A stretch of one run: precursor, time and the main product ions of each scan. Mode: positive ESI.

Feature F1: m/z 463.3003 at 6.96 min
294.3145:100
463.3025:100
312.3271:37
292.2971:27
390.2700:16
448.3247:16
211.1603:15
392.2880:14
110.1076:13
180.9599:12
98.9876:12
105.0728:11
196.1418:11
215.0938:11
393.3807:11
408.3028:11
316.2441:11
177.1085:10
381.2898:10
198.0545:10
142.0221:10
95.0833:9
282.1111:9
112.1086:9
157.0348:9
184.0698:9
199.1461:9
311.1950:9

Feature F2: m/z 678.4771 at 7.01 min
184.0718:100
133.0851:39
291.2285:36
177.1114:31
134.0909:26
185.0762:26
175.0960:23
191.1031:23
209.1186:19
247.2045:15
661.4508:14
255.1587:12
135.0802:12
273.2193:11
292.2316:11
122.0674:11
283.2573:10
105.0707:9
260.0587:9
335.2572:9
147.0791:9
276.1794:9
335.1217:9
390.2422:8
178.1152:8
186.0777:8
317.2602:8
210.1227:8

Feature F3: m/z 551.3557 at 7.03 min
551.3559:100
184.0725:78
270.3108:18
367.3194:17
368.3248:17
185.0738:11
301.1445:11
277.2102:11
341.2918:11
119.0816:9
149.0207:8
104.1137:8
186.0844:7
125.0003:7
423.3001:6
271.3184:6
155.0185:6
143.0710:5
332.1128:5
368.3532:5
490.2248:5
307.2935:5
156.0796:5
288.9160:5
270.1377:5
115.9590:5
132.1049:5
217.0648:5

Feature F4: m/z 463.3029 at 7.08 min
463.3015:100
294.3131:54
312.3260:16
349.1760:7
155.0059:7
140.9061:6
337.1573:6
393.2877:5
264.2817:5
313.3431:5
130.0634:5
180.9572:5
167.0363:5
98.0937:5
279.1671:5
145.1041:4
222.9234:4
309.1258:4
436.1031:4
310.3118:4
331.2079:4
121.1052:4
156.0722:4
129.1379:4
448.3304:4
304.1723:4
248.0728:4
323.9438:4

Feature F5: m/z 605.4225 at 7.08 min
605.4263:100
327.2258:20
329.2499:18
133.0868:14
190.0893:12
472.5224:12
263.1195:12
306.2508:12
109.0671:11
506.3636:11
551.3792:11
507.0259:11
421.0986:10
441.7839:10
319.2630:10
242.1534:10
423.3616:9
428.3088:9
177.1065:9
122.0609:9
173.0892:9
504.3141:9
167.9728:9
328.2316:9
400.7859:9
333.2314:8
313.2075:8
104.1031:8

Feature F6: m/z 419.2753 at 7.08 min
419.2762:100
195.1213:19
341.2315:15
180.9573:12
252.1440:11
264.2700:11
369.7678:11
340.2240:11
111.1173:11
98.9845:10
110.0950:10
162.0615:10
279.0541:10
336.2266:10
133.0640:10
362.1243:10
95.0852:10
124.9993:10
172.9480:10
184.0731:10
235.9725:10
182.9871:9
253.0634:9
256.0797:9
256.1179:9
185.0744:9
239.1497:9
294.9721:9

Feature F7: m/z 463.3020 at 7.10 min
463.3026:100
294.3144:36
312.3242:9
199.0943:7
337.1602:5
392.2889:4
156.0801:3
295.3216:3
435.8164:3
133.1029:3
409.1263:3
187.0890:3
307.1540:3
122.0586:3
135.1194:3
127.0365:3
120.9630:3
219.0727:3
231.0996:3
234.2711:3
167.0773:3
186.0846:3
411.8085:3
416.2782:3
171.0603:3
222.2263:3
394.1276:3
377.1873:3

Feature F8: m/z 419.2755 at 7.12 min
419.2759:100
184.0708:13
171.0665:11
293.1329:10
112.0495:8
321.2030:8
258.2760:7
125.0058:7
258.0396:7
308.8425:7
348.1958:6
155.0049:6
264.1587:6
334.1966:6
121.1029:6
119.0860:5
111.1193:5
124.0365:5
149.0244:5
158.0326:5
298.0320:5
98.9835:5
137.0976:5
154.9417:5
253.1454:5
109.1064:5
298.2820:5
326.0364:5

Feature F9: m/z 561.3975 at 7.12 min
561.3960:100
286.3082:27
184.0703:25
149.0203:19
136.0638:14
281.1899:14
339.2292:14
435.8288:14
171.1175:13
133.0891:13
340.9779:12
144.1740:12
420.8821:12
412.2927:12
543.2542:12
122.0674:12
384.3542:12
253.2087:11
514.1721:11
177.0580:11
186.0735:11
343.1987:11
104.1233:11
508.0017:11
309.3003:10
138.0629:10
234.8773:10
259.2097:10

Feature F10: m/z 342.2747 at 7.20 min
286.3102:100
263.2534:66
227.0617:60
184.0693:55
301.1443:49
299.1276:40
144.0188:39
281.2397:37
125.1302:36
291.2417:35
119.0925:34
135.1193:34
129.0789:33
340.3549:32
310.3569:32
237.1707:31
240.2789:31
250.2412:31
186.0761:30
282.3109:30
159.1214:29
103.0893:28
137.1301:28
282.2808:28
284.2587:28
207.1006:28
190.0562:27
223.2229:27

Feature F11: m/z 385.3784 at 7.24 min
324.3240:100
325.3296:21
104.1111:9
326.3302:7
167.1595:5
174.9483:5
144.0499:5
105.0747:5
255.1642:4
331.1100:4
336.3466:4
206.0524:4
217.0618:4
309.1361:4
359.2321:4
127.1127:3
324.2693:3
331.2146:3
342.1463:3
119.0836:3
109.1018:3
126.0080:3
137.1292:3
242.0666:3
343.1803:3
250.2494:3
339.1378:3
224.0585:3

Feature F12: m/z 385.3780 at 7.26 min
324.3249:100
325.3255:33
292.3048:7
326.0868:6
218.9992:6
102.9421:5
324.2622:5
131.0856:5
251.2482:5
123.1173:5
326.3350:5
168.1145:5
263.1775:5
337.3647:5
377.2555:5
256.2578:4
147.1152:4
324.6561:4
325.2257:4
95.0895:4
232.9620:4
225.0416:4
291.1707:4
133.0960:4
184.0711:4
327.4020:4
135.1056:4
243.0667:4

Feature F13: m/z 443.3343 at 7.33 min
443.3316:100
104.1084:21
299.3272:14
324.3587:14
136.9161:13
212.9838:13
395.7393:12
164.9208:12
333.1931:12
240.0973:11
258.0460:11
272.2550:11
275.2580:11
174.1446:11
114.0977:11
154.0941:10
417.3009:10
400.9885:10
180.9624:10
238.9590:10
401.2393:10
159.0363:10
168.1092:10
296.2809:10
367.3593:10
242.0603:9
149.0916:9
265.2518:9

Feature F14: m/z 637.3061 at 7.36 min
581.2428:100
582.2392:39
184.0722:19
583.2471:17
525.1851:16
236.0700:16
573.7170:15
581.6051:14
349.1826:13
239.0543:12
339.2930:12
135.1218:12
264.2653:12
296.1578:12
343.2046:12
405.6876:12
311.2578:11
350.1943:11
526.2460:11
215.0457:11
270.3202:11
586.6209:11
337.0214:11
499.8667:11
231.1601:10
271.3177:10
504.2987:10
526.1760:10

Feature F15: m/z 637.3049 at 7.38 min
581.2414:100
526.1794:48
582.2459:41
637.3032:27
525.1851:26
393.0835:23
184.0715:20
271.3197:15
339.2803:15
104.1082:15
449.2646:14
259.2872:14
387.2355:13
394.0839:12
369.2247:12
148.1198:12
233.0831:12
339.2254:12
164.0029:12
239.0388:12
270.3129:12
297.2416:11
363.2406:11
331.2219:11
337.1015:11
634.4502:11
582.3481:11
302.1436:10

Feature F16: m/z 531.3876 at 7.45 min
531.3879:100
119.0852:18
133.0645:17
473.2888:13
471.2889:12
303.2402:11
359.7750:11
474.3046:11
334.6972:11
179.1247:11
381.2739:9
372.7668:9
264.2686:9
438.3309:9
104.1051:9
203.0955:8
338.2086:8
252.1502:8
165.0843:8
184.0616:8
104.0604:8
250.1529:8
283.1602:8
155.0803:8
472.2932:8
286.3100:7
349.1750:7
135.0816:7

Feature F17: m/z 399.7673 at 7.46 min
184.0715:100
264.2645:50
331.2098:48
321.2109:42
314.2743:34
357.2719:30
365.1985:28
114.0923:28
221.1874:27
357.7493:27
163.1488:26
253.1107:26
240.2114:26
262.2527:26
357.2325:25
314.2003:24
263.2000:24
296.2982:24
340.2278:24
139.1442:24
339.2188:24
153.1628:23
271.1935:23
322.2036:23
358.3097:22
125.0003:21
274.2992:21
333.2020:21

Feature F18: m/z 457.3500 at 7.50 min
457.3449:100
174.1490:19
162.9472:19
331.2187:17
125.0082:17
435.8541:15
454.4902:15
393.2088:14
96.0822:14
224.9760:14
426.6689:14
264.2723:14
153.0817:13
454.3823:12
104.1112:12
161.0609:12
252.1345:12
400.1693:12
140.1379:12
282.6888:12
294.3136:12
455.4975:12
245.1851:11
254.0066:11
180.9550:11
187.0946:11
98.0976:11
252.1566:11

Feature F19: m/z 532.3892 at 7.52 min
532.3909:100
119.0871:59
104.1082:53
398.2469:42
389.1670:39
158.9988:36
124.9970:36
259.1139:36
237.1343:34
341.2389:34
363.0441:33
401.3831:33
264.0878:32
285.2952:32
411.3249:32
434.3157:32
133.0846:31
270.2712:31
94.9844:30
153.1211:30
473.2990:30
237.0455:29
286.3168:29
397.9494:29
171.0709:29
497.4167:28
278.1583:27
295.1975:27

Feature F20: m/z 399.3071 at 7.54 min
399.3076:100
184.0733:27
339.2246:21
331.2078:14
264.2697:12
267.1234:11
175.0115:11
93.0723:11
176.0702:10
265.2682:10
118.9253:10
231.0786:9
126.0415:9
242.9737:8
155.1794:8
199.1515:8
163.1438:8
192.9558:8
114.0936:8
357.2518:8
124.9984:8
164.9821:7
110.1054:7
110.9769:7
194.0481:7
158.0402:7
250.1497:7
313.2024:7

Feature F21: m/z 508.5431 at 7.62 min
508.5427:100
264.2610:21
314.1757:12
113.0555:12
369.3444:11
339.2148:11
223.1994:11
506.3680:11
243.0543:10
240.0235:10
261.0984:10
266.8992:10
124.9948:10
140.0743:10
292.2538:10
504.8705:10
362.7524:9
445.2167:9
477.8306:9
98.9875:9
171.1150:9
357.9599:9
198.9917:9
235.1364:9
252.2630:9
234.9749:9
463.2560:9
251.1285:8

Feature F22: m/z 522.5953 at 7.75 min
522.5973:100
348.3607:26
184.0733:15
349.3689:15
478.3258:10
340.2404:10
165.1301:10
98.9855:9
412.3330:9
258.2823:9
424.4622:9
502.3853:9
152.9857:8
243.1378:8
366.3720:8
149.1280:8
164.0055:8
240.0819:8
381.2737:8
333.1858:8
392.2590:8
446.3359:8
320.2687:8
331.2256:7
177.1136:7
270.3102:7
121.1007:7
162.9431:7

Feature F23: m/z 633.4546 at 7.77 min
633.4548:100
581.2430:47
525.1694:39
184.0734:37
393.0912:22
313.2074:19
580.4712:19
111.1131:19
268.7242:18
344.2566:18
140.0696:17
382.1633:17
135.0040:17
133.0877:17
283.0899:17
581.3416:17
147.1176:16
332.0186:16
396.6931:16
117.0640:16
469.1168:15
573.3315:15
303.1202:14
350.2354:14
403.3527:14
335.1665:14
303.2264:14
364.2987:14

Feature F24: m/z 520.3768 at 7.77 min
348.3616:100
184.0724:37
155.0079:36
366.3665:30
446.3405:26
331.2151:24
349.3638:23
186.0573:19
167.0825:18
478.3173:18
345.9775:18
140.0710:17
224.0496:16
217.0648:15
367.3671:15
382.2760:15
446.3036:15
235.2461:14
385.1498:14
339.3026:14
311.2473:14
329.1957:13
240.0297:13
365.3581:13
406.1964:13
121.0264:13
181.0240:13
220.0683:13

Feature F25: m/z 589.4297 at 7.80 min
589.4273:100
184.0777:12
334.2396:12
286.3137:12
104.1099:12
437.3160:8
178.1124:8
331.2144:8
221.1460:7
373.2890:7
349.1165:7
137.0907:7
126.0549:6
481.2347:6
531.5448:6
435.2316:6
410.3174:6
385.2942:6
496.0804:6
242.1656:6
174.1027:6
295.2384:6
346.2364:6
191.0305:6
337.2040:6
371.1757:5
427.2807:5
436.3313:5

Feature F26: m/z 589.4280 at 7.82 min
589.4265:100
104.1040:18
337.2058:16
319.2644:13
495.0710:13
286.3087:12
496.0765:11
199.1177:11
308.1756:11
376.8268:11
472.4140:11
264.2631:10
302.2716:10
244.1680:10
252.2680:10
338.1390:10
184.0723:9
287.3097:9
219.0138:8
548.5257:8
391.1771:8
488.2152:8
399.2270:8
119.0835:8
138.0513:7
479.3378:7
134.0885:7
256.2640:7

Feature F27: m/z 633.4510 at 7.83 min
581.2391:100
184.0717:39
525.1870:25
393.0824:21
286.3152:19
449.1511:16
377.1780:15
103.0893:15
129.0723:14
103.0752:13
210.1271:13
104.1070:12
212.7837:12
272.2944:12
274.0884:12
409.3232:12
207.0408:12
337.1053:12
616.5211:11
333.2003:11
466.8610:11
551.4161:11
538.5338:11
298.1693:11
573.3788:11
311.1911:11
338.2743:10
488.3557:10

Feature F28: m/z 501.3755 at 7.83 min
501.3752:100
286.3031:19
184.0708:16
258.2728:16
285.1606:13
162.9482:12
381.7746:11
113.0364:11
355.2436:11
197.1116:11
343.1839:11
350.9945:11
330.2459:10
273.1742:10
229.0733:10
260.0970:9
173.1335:9
314.2107:9
389.2647:9
237.9920:9
499.0714:9
352.2246:8
452.2192:8
459.1360:8
155.0110:8
277.0981:8
203.0416:8
302.1921:8

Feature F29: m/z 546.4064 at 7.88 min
119.0854:100
546.4033:65
501.3295:30
286.3062:29
263.1247:24
335.1929:23
313.2176:23
133.0683:22
119.1095:20
290.0487:20
360.2687:19
321.2084:18
199.1232:18
265.0930:17
291.1975:17
129.0654:17
390.3005:17
104.0644:17
189.1747:17
269.2619:17
184.0640:16
372.3635:16
385.3249:16
473.6978:16
478.3281:16
261.1076:16
502.2736:16
264.1358:15

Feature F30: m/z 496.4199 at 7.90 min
133.0846:100
322.3467:76
420.3227:32
155.0095:28
283.1749:28
340.3556:26
323.3489:24
239.1461:22
341.3487:20
494.5583:17
478.3286:16
98.9860:16
177.1123:16
221.1341:15
263.0612:15
478.3779:15
199.1738:14
143.0210:14
342.3558:14
154.0571:14
134.1069:13
137.1302:13
160.1186:13
427.3462:13
178.1127:12
179.1219:12
247.0529:12
327.1572:12

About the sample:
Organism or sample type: Homo sapiens
Acquired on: maXis
Run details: clinical group: cystic fibrosis; material: cystic fibrosis sputum; treatment: uncultured sputum
Data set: WinCF pH Experiment Dec 2015
